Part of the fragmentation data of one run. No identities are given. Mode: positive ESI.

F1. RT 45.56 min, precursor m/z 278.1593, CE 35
93.072  51
94.855  51
121.094  58
135.170  53
148.889  407
163.009  43
166.983  118
203.123  66
204.903  1000
221.042  35
235.131  73
237.200  155
251.139  41
261.189  256

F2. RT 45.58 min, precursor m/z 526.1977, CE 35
411.393  170
422.277  262
428.426  155
467.682  171
473.085  123
481.822  455
498.954  249
509.097  1000
517.203  354

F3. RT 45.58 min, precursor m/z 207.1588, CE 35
88.900  181
100.938  29
133.044  471
145.045  304
151.039  1000
165.051  24
179.050  30
189.155  74

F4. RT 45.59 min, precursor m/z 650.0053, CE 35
198.079  55
361.946  58
405.231  139
426.113  167
440.474  102
470.487  95
543.529  76
547.342  209
549.267  107
581.030  216
613.319  67
631.549  475
633.067  1000
638.022  70

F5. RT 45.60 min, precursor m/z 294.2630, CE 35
101.025  43
121.143  40
123.085  37
181.022  31
231.115  41
249.047  1000
252.956  22
275.867  69
276.818  66

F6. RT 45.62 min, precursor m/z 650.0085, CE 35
238.948  142
419.835  81
458.784  109
476.350  149
498.449  124
533.217  74
588.712  81
589.606  157
597.885  221
603.632  87
630.976  194
633.097  1000

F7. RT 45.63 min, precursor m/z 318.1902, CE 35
137.111  240
140.980  289
237.134  322
240.729  152
255.154  612
259.023  183
262.181  145
272.267  227
273.181  323
276.939  343
283.049  372
300.169  1000
300.951  805
309.115  189

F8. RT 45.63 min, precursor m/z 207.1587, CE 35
88.863  194
107.037  22
123.064  22
133.026  565
145.062  311
151.006  1000
189.177  72

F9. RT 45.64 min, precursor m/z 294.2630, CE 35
101.037  49
123.132  88
180.890  66
230.320  48
231.006  129
249.090  1000
276.064  138
276.981  39

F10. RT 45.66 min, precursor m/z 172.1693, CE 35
72.005  36
88.060  30
89.065  188
90.043  114
99.903  21
102.018  25
115.985  244
126.098  37
130.109  138
130.962  1000
144.135  39
148.880  57
154.017  112
155.057  324

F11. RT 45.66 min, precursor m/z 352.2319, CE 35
111.106  131
112.906  138
123.030  125
131.003  158
288.704  271
292.725  84
294.105  90
302.791  75
306.868  154
307.755  90
311.034  94
317.048  80
334.085  1000
335.065  204

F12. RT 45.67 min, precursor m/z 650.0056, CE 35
328.115  140
447.355  164
470.567  72
502.591  93
552.034  177
585.910  67
591.084  92
600.974  126
622.511  93
632.023  356
633.178  1000

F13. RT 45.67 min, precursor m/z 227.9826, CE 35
186.885  1000
210.092  103
210.925  44

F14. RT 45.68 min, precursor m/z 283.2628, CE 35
95.093  158
109.053  151
121.056  114
123.097  74
135.004  137
137.128  98
149.130  156
163.090  72
177.152  88
209.165  81
225.023  70
241.764  116
247.234  380
265.163  1000

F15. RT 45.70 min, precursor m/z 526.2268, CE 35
239.220  71
427.927  429
469.267  65
480.980  231
484.181  272
485.027  148
495.798  65
508.225  352
509.193  1000
517.767  305

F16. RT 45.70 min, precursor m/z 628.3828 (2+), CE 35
276.269  25
344.218  25
476.335  34
536.061  31
544.828  22
567.005  29
589.416  38
610.008  54
611.278  1000
886.456  22

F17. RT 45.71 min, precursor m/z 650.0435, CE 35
316.026  190
511.711  379
522.401  200
572.455  238
582.358  252
614.105  156
631.574  136
632.298  495
633.420  1000

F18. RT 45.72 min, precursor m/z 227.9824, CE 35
169.074  49
170.023  40
182.115  21
186.831  1000
191.129  45
209.236  108
210.029  104
211.168  20

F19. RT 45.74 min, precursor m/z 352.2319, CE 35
110.928  196
112.971  138
123.065  328
125.003  200
139.136  326
179.071  136
236.137  177
267.102  114
271.143  185
278.148  245
288.136  159
288.861  610
307.142  279
334.105  1000

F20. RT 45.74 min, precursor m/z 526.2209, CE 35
298.298  153
368.754  182
384.980  269
429.006  537
474.581  333
483.375  117
484.700  129
486.572  129
492.924  112
506.898  135
508.056  1000
508.692  875
509.390  271
517.975  177

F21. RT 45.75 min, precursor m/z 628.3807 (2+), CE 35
223.124  27
357.128  21
478.668  27
500.910  22
557.620  27
567.049  44
575.651  27
580.257  23
597.731  21
609.434  40
610.243  25
611.251  1000

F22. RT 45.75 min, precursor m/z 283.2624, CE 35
94.952  146
109.045  145
120.932  106
123.113  115
134.959  202
149.041  131
163.107  90
177.159  102
209.153  70
213.139  60
242.075  77
247.188  359
255.126  76
265.161  1000

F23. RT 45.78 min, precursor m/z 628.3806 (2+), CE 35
544.960  39
566.927  87
597.915  59
611.286  1000

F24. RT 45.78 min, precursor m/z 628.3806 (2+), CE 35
523.104  40
574.807  29
576.165  32
598.076  26
611.393  1000

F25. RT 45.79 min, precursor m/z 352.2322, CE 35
112.958  148
123.070  232
131.074  342
138.964  164
255.136  353
278.187  166
288.734  913
306.152  127
311.309  134
316.825  146
324.192  215
334.146  1000
334.967  488
343.342  281

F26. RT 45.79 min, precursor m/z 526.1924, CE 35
271.191  245
282.041  232
324.308  411
427.958  222
433.961  393
436.112  498
479.897  589
482.796  337
484.659  591
490.872  287
494.029  311
496.685  533
507.951  712
509.231  1000

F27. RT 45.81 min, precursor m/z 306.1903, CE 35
97.057  96
169.025  141
185.106  126
186.947  1000
214.872  153
225.038  111
243.222  256
261.019  594
265.069  345
270.062  91
271.081  193
276.094  127
288.119  795
289.079  999

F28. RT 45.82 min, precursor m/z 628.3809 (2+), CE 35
566.901  29
588.738  28
597.980  30
610.851  55
611.503  1000

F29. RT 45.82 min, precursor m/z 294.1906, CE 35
100.943  67
121.050  21
122.985  47
173.047  23
181.100  34
230.808  145
249.055  1000
253.075  44
258.999  27
276.040  121
277.087  39

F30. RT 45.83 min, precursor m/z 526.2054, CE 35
261.099  110
309.891  126
310.742  192
332.808  149
401.040  235
448.366  119
467.749  109
483.234  197
484.678  79
490.740  137
508.259  1000
509.119  713

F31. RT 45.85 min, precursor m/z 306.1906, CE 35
139.111  177
168.964  259
186.862  609
214.875  118
225.021  223
232.052  119
242.867  1000
250.194  96
259.978  383
260.850  485
264.944  297
271.102  218
287.956  601
288.915  809

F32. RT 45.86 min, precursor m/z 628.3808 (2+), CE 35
501.032  28
545.002  28
589.089  22
597.933  21
611.407  1000

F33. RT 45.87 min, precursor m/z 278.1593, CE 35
151.069  63
182.120  99
187.081  60
208.260  62
214.787  225
222.055  64
231.825  66
236.188  462
237.057  276
237.998  88
242.945  239
249.901  112
260.011  1000
260.962  170

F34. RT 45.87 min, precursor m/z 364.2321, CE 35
123.034  455
125.032  323
169.135  675
223.208  464
240.881  713
251.202  406
267.034  202
276.127  292
283.144  248
301.204  934
308.904  185
322.824  362
328.669  263
346.144  1000

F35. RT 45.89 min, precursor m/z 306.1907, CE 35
97.049  78
168.871  417
185.127  166
186.783  779
225.127  226
242.277  302
242.976  357
250.168  91
264.941  251
269.970  109
270.740  199
278.137  124
288.318  1000
289.100  808

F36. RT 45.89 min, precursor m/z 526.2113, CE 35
301.748  81
390.956  52
394.153  303
445.367  100
454.330  120
455.050  42
466.217  84
479.700  110
497.666  47
508.133  638
509.265  1000

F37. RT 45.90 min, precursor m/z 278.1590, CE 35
135.124  23
148.958  400
167.112  44
191.059  29
203.033  24
204.885  1000
221.147  79
232.977  32
236.979  33
238.039  57
243.185  64
251.130  53
261.226  159
263.937  29

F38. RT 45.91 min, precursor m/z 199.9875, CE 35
82.975  23
97.043  23
97.990  23
110.985  30
158.965  1000
182.135  47

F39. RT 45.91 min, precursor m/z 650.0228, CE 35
370.312  350
488.348  140
491.888  610
520.168  152
526.115  191
558.172  127
560.313  278
590.785  216
593.837  281
603.493  139
631.872  902
632.657  302
633.377  1000
634.415  178

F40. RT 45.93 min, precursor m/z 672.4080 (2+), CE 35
382.023  40
588.754  55
608.319  22
610.965  61
641.788  30
646.176  27
654.152  35
655.236  1000
687.494  21
1106.477  32

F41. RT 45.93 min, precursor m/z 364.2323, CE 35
114.906  411
123.031  461
142.903  205
168.993  506
222.794  210
241.029  886
250.993  496
282.933  553
300.948  1000
306.254  298
318.068  192
318.935  285
345.952  757
347.026  627

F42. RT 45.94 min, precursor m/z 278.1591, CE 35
94.942  60
149.028  320
166.996  118
193.128  63
197.148  45
201.112  80
204.203  65
204.907  1000
221.239  59
233.141  110
235.114  81
237.907  53
243.280  75
261.208  418

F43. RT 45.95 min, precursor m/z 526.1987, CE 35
177.048  148
221.060  148
411.225  194
424.364  330
436.125  194
453.278  134
479.959  1000
480.972  282
491.342  401
496.469  265
502.875  628
507.781  921
509.421  494

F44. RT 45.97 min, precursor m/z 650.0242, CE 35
233.123  31
239.075  81
285.244  23
344.318  75
403.077  55
423.221  23
495.122  59
603.871  112
608.331  42
614.372  80
630.515  84
632.180  36
633.192  1000

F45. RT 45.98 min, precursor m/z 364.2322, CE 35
114.915  406
123.030  780
141.097  169
142.869  367
169.035  845
233.211  262
267.090  191
283.014  334
300.038  186
300.971  536
322.399  225
323.039  260
346.132  1000
347.124  496

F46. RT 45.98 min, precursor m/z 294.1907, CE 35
100.959  42
121.002  25
123.022  56
230.033  25
230.824  168
249.012  1000
252.889  39
276.087  112
276.897  21

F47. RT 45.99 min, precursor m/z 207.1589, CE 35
88.973  215
133.011  470
145.112  299
151.076  1000
189.167  73

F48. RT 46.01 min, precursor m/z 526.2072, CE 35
306.139  632
346.065  209
438.940  454
448.914  427
451.403  916
464.454  507
466.982  505
483.214  507
484.697  1000
490.599  374
495.873  535
511.883  264

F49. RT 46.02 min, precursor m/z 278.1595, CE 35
149.035  359
163.144  24
166.934  75
201.186  45
203.057  54
204.226  106
204.923  1000
220.052  47
221.109  58
229.981  25
233.073  43
235.093  25
243.252  56
261.133  249

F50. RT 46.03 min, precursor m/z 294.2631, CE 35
100.945  32
121.096  35
123.104  53
173.066  33
180.966  65
220.179  20
230.873  127
249.066  1000
249.992  20
258.854  35
276.063  192
276.901  38

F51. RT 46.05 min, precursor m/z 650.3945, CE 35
478.399  24
589.201  42
597.970  23
633.202  1000
633.939  37

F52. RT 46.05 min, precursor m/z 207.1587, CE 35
88.970  273
119.040  20
133.066  567
145.018  426
151.098  1000
165.893  38
189.101  85

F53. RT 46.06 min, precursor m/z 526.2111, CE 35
163.146  78
340.288  59
356.102  169
444.444  81
446.027  97
466.716  107
480.045  211
483.838  43
485.933  31
489.678  195
508.093  1000
509.202  49
524.111  236

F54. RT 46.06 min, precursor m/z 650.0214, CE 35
239.299  47
448.033  86
469.537  83
481.907  59
484.312  69
517.211  149
522.554  129
543.701  73
558.452  99
587.719  87
589.281  47
605.777  45
631.957  115
633.283  1000

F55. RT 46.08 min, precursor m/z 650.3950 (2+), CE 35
434.952  21
589.097  30
611.399  36
631.921  29
633.289  1000

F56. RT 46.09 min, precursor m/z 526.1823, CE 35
229.218  443
394.720  350
450.070  352
484.354  186
487.922  357
507.677  1000
511.038  223
524.663  316

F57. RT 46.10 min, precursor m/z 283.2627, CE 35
94.991  149
106.925  75
109.028  129
121.015  116
123.018  85
135.003  236
149.109  152
163.209  79
165.085  87
177.124  114
195.179  61
225.079  70
237.146  60
265.222  1000

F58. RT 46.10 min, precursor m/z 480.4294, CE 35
154.894  261
282.353  318
283.214  222
325.194  203
336.124  192
349.232  374
419.666  676
420.903  326
422.129  169
433.804  233
435.111  372
436.670  371
437.885  302
462.111  1000

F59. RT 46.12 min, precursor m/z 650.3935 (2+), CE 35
412.941  21
514.097  41
588.871  38
611.005  24
619.988  54
623.939  50
633.235  1000

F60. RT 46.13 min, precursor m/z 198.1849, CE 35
68.965  459
78.898  226
80.994  467
82.903  866
92.997  311
94.966  364
96.957  1000
100.009  313
106.963  548
111.072  317
114.104  234
121.108  454
128.147  277
180.186  206

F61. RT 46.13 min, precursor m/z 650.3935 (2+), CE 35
588.907  32
619.872  32
623.993  21
633.464  1000

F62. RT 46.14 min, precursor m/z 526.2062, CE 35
274.129  398
283.939  151
410.700  123
413.268  390
443.759  278
450.364  440
451.779  221
454.010  165
464.058  263
481.082  575
500.825  176
507.805  1000
508.953  675

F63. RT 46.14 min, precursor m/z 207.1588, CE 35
88.917  229
133.013  490
145.084  310
147.064  27
151.037  1000
165.971  22
189.086  118

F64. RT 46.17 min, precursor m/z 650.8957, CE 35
588.731  28
633.233  1000
633.887  231

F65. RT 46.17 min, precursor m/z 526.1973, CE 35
282.347  134
352.303  351
423.226  63
455.105  104
466.659  291
479.884  440
480.768  310
489.658  88
498.287  80
502.735  83
508.065  1000

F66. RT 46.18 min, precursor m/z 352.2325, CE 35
112.870  105
123.054  167
131.087  92
159.089  49
162.988  59
170.891  60
177.051  65
250.156  64
254.759  130
278.130  104
304.008  48
310.694  85
334.227  1000
335.231  123

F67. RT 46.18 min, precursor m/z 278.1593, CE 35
118.939  53
124.964  86
130.949  85
155.146  71
200.987  110
204.059  199
214.946  415
231.992  108
235.210  62
236.216  389
236.936  336
245.880  138
259.948  1000
260.943  123

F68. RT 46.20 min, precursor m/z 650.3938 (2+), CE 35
544.434  22
589.089  22
597.861  24
611.733  22
619.717  25
633.399  1000

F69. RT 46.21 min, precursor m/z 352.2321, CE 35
110.992  180
112.967  273
122.982  401
130.999  205
138.884  378
152.029  226
181.214  226
288.361  284
289.072  507
293.089  209
310.187  171
311.146  250
324.155  321
334.022  1000

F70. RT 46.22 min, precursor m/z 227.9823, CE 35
169.162  47
170.166  29
181.113  24
186.926  1000
191.013  21
192.123  29
209.213  42
210.111  88

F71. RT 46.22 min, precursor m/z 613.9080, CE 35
282.270  258
331.143  222
357.986  170
370.357  346
435.532  370
471.824  313
483.096  376
550.632  168
573.765  183
581.838  1000
582.746  270
588.467  569
594.717  207
596.352  604

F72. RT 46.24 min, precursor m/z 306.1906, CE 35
114.852  114
142.974  251
169.042  390
186.801  619
206.137  165
215.021  230
229.130  123
242.973  365
260.158  118
260.955  301
264.964  194
270.881  150
288.272  687
288.931  1000

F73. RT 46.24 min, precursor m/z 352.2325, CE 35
112.917  70
122.914  103
131.024  68
140.974  197
179.100  60
180.794  82
193.194  64
220.159  81
233.995  84
278.049  91
311.186  103
320.324  55
334.124  1000
335.360  109

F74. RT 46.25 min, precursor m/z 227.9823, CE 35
169.031  50
170.064  39
181.979  21
186.831  1000
191.091  32
192.124  24
209.102  106
210.167  101

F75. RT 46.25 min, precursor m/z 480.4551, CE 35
144.974  210
205.156  149
271.720  144
275.033  187
357.360  223
399.921  193
433.070  170
436.713  160
448.787  137
456.364  194
460.031  368
462.190  1000
462.973  328
471.272  326

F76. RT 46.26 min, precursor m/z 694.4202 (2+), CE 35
331.240  37
337.983  32
514.423  58
520.503  34
566.961  52
610.703  27
633.610  29
648.733  33
655.086  45
663.818  86
677.283  1000
1089.191  74
1133.523  38
1194.384  32

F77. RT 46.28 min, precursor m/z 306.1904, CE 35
124.972  81
164.956  72
169.008  398
186.236  285
186.973  836
225.062  70
232.062  139
243.203  348
260.980  363
263.903  88
264.950  333
271.064  289
288.183  1000
288.907  865

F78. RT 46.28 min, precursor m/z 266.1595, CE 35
96.968  30
97.905  36
147.053  35
202.227  28
220.064  78
220.918  32
224.971  78
228.005  24
229.870  40
230.788  205
238.257  42
247.947  525
249.051  1000
251.054  187

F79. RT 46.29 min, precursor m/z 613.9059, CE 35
219.191  174
399.348  349
421.206  313
477.196  174
483.462  174
509.199  485
538.818  195
546.394  192
550.830  288
557.241  340
561.261  1000
571.329  285
595.717  780

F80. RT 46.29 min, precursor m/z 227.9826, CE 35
169.154  78
169.986  53
181.922  36
186.945  1000
209.078  99
210.000  115
211.128  45

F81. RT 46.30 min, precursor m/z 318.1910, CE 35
101.122  109
137.161  130
169.029  398
226.155  190
237.192  135
255.157  523
257.072  183
272.837  561
276.934  250
282.078  187
283.115  373
300.091  893
300.906  1000
303.060  124

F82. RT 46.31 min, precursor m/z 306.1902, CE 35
97.072  87
125.074  76
169.151  267
185.086  212
187.008  473
225.193  75
243.156  491
247.046  99
260.088  201
261.033  337
265.027  281
270.967  81
288.143  433
288.964  1000

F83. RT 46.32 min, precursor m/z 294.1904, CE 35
100.999  79
121.141  28
123.091  55
173.100  35
180.793  30
217.247  25
230.963  192
248.992  1000
252.890  39
276.151  146
276.961  46

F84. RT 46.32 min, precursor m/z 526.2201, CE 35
270.055  114
356.017  149
395.402  162
400.390  143
435.750  120
471.964  126
479.879  240
481.097  299
482.776  184
485.950  99
489.694  351
507.868  1000
508.809  604

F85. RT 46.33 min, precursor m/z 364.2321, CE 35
114.891  210
123.071  731
124.954  219
169.118  361
180.999  179
195.072  234
214.762  207
240.920  930
251.126  598
300.912  1000
319.010  269
328.204  193
346.157  836
347.082  231

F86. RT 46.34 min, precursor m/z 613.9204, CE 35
435.090  370
474.042  604
477.151  265
537.320  265
567.251  1000
572.715  369
573.448  686
577.561  221
578.237  904
585.788  754
594.384  468
595.596  847
596.996  401

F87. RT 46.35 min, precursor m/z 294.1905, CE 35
100.991  45
121.020  43
122.983  73
180.925  38
249.000  1000
252.946  39
276.025  146
276.963  55

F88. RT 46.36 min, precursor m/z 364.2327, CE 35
115.090  143
123.079  518
125.046  193
139.111  109
169.091  426
195.063  203
223.192  138
240.963  484
251.164  441
260.774  153
300.904  923
319.245  124
326.128  195
346.004  1000

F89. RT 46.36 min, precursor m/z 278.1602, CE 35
122.908  25
148.985  377
167.065  134
201.098  44
203.207  51
204.214  86
204.906  1000
221.049  78
223.085  31
232.777  60
234.810  31
243.297  109
251.144  32
261.139  148

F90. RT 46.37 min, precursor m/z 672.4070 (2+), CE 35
588.833  29
619.877  36
633.140  41
655.194  1000
656.101  25
1089.599  23
1106.070  24

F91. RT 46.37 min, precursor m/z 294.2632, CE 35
101.014  75
123.047  47
173.072  21
180.691  22
219.878  33
229.947  28
230.818  156
249.095  1000
258.808  31
275.947  110
276.970  63

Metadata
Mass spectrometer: LTQ-FT (Thermo Fisher Scientific)
This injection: blank injection
Study: LC-MS analysis of parsley
